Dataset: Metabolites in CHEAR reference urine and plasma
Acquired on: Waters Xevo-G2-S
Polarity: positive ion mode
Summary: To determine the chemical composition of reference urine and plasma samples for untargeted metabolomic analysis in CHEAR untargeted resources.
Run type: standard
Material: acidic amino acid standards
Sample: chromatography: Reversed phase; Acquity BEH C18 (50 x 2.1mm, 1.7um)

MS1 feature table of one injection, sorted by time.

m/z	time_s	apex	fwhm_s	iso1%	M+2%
81.522	300	5.2e2	8	-	-
171.148	300	4.5e2	9	-	-
497.004	300	3.6e2	6	-	-
308.072	301	8.9e2	7	-	-
141.961	301	7.1e2	11	-	-
154.061	301	6.7e2	6	-	-
640.120	301	6.6e2	6	-	-
112.024	301	4.9e2	6	-	-
104.104	301	4.8e2	7	-	-
130.969	301	4.1e2	10	-	-
138.992	301	3.0e2	11	-	-
130.066	301	2.7e2	10	-	-
172.956	303	7.3e2	11	-	-
292.020	303	5.1e2	13	-	-
280.090	303	3.9e2	9	-	-
259.022	304	9.0e2	6	-	-
122.542	304	6.9e2	11	-	-
236.932	304	6.5e2	13	-	-
184.983	304	6.0e2	9	-	-
569.056	304	5.9e2	8	-	-
350.981	304	5.6e2	9	-	-
569.072	305	9.9e2	25	-	-
160.089	305	8.1e2	12	-	-
221.026	305	5.9e2	10	-	-
547.098	305	4.3e2	8	-	-
264.933	305	2.5e2	7	-	-
186.963	306	5.9e2	10	-	-
255.941	306	4.9e2	12	-	-
523.081	306	3.4e2	9	-	-
493.979	306	3.4e2	10	-	-
312.012	307	1.1e3	8	-	-
172.960	307	8.3e2	8	-	-
353.984	307	6.4e2	10	-	-
144.981	307	6.0e2	16	-	-
220.937	307	4.9e2	11	-	-
585.056	307	4.7e2	9	-	-
349.183	307	3.4e2	6	-	-
582.120	307	3.0e2	7	-	-
547.065	307	2.8e2	9	-	-
276.046	308	8.6e2	12	-	-
350.974	308	4.5e2	8	-	-
271.030	308	4.4e2	23	-	-
278.893	308	4.2e2	7	-	-
146.063	308	3.2e2	8	-	-
582.093	308	3.0e2	9	-	-
604.085	308	2.8e2	5	-	-
425.992	308	2.7e2	6	-	-
431.998	308	2.7e2	5	-	-
413.096	309	1.1e3	7	-	-
569.082	309	6.1e2	14	-	-
399.030	309	4.9e2	10	-	-
154.993	309	4.3e2	14	-	-
541.086	309	2.5e2	7	-	-
288.915	310	8.7e2	8	-	-
186.532	310	6.2e2	6	-	-
184.989	310	5.8e2	19	-	-
350.989	310	4.4e2	7	-	-
365.143	310	4.2e2	7	-	-
412.111	310	3.1e2	9	-	-
259.033	311	8.0e2	10	-	-
172.953	311	7.2e2	5	-	-
168.017	311	6.5e2	8	-	-
447.067	311	5.1e2	14	-	-
229.156	311	4.5e2	9	-	-
160.080	311	3.2e2	5	-	-
297.028	312	8.1e2	6	-	-
141.984	312	6.2e2	8	-	-
411.094	312	5.6e2	11	-	-
297.043	312	5.4e2	8	-	-
140.072	312	4.9e2	8	-	-
158.005	312	4.2e2	5	-	-
569.047	312	4.2e2	5	-	-
292.103	312	3.6e2	7	-	-
279.112	313	8.4e2	5	-	-
143.064	313	3.8e2	5	-	-
413.122	313	3.0e2	9	-	-
259.024	314	1.0e3	8	-	-
361.099	314	7.6e2	6	-	-
171.103	314	7.5e2	9	-	-
291.023	314	7.3e2	14	-	-
157.094	314	7.0e2	5	-	-
654.116	314	6.3e2	8	-	-
449.052	314	4.5e2	7	-	-
449.076	314	4.1e2	8	-	-
858.082	314	2.4e2	10	-	-
141.958	315	7.8e2	9	-	-
172.958	316	7.7e2	6	-	-
140.069	316	4.4e2	12	-	-
332.024	316	4.1e2	16	-	-
194.119	318	1.1e3	6	-	-
90.527	318	1.0e3	32	-	-
110.017	318	8.4e2	6	-	-
413.083	318	8.2e2	8	-	-
186.966	318	5.0e2	11	-	-
312.023	318	4.7e2	8	-	-
155.073	319	1.1e3	9	-	-
350.984	319	4.5e2	5	-	-
541.075	319	3.4e2	18	-	-
462.091	320	8.6e2	6	-	-
429.036	320	8.1e2	4	-	-
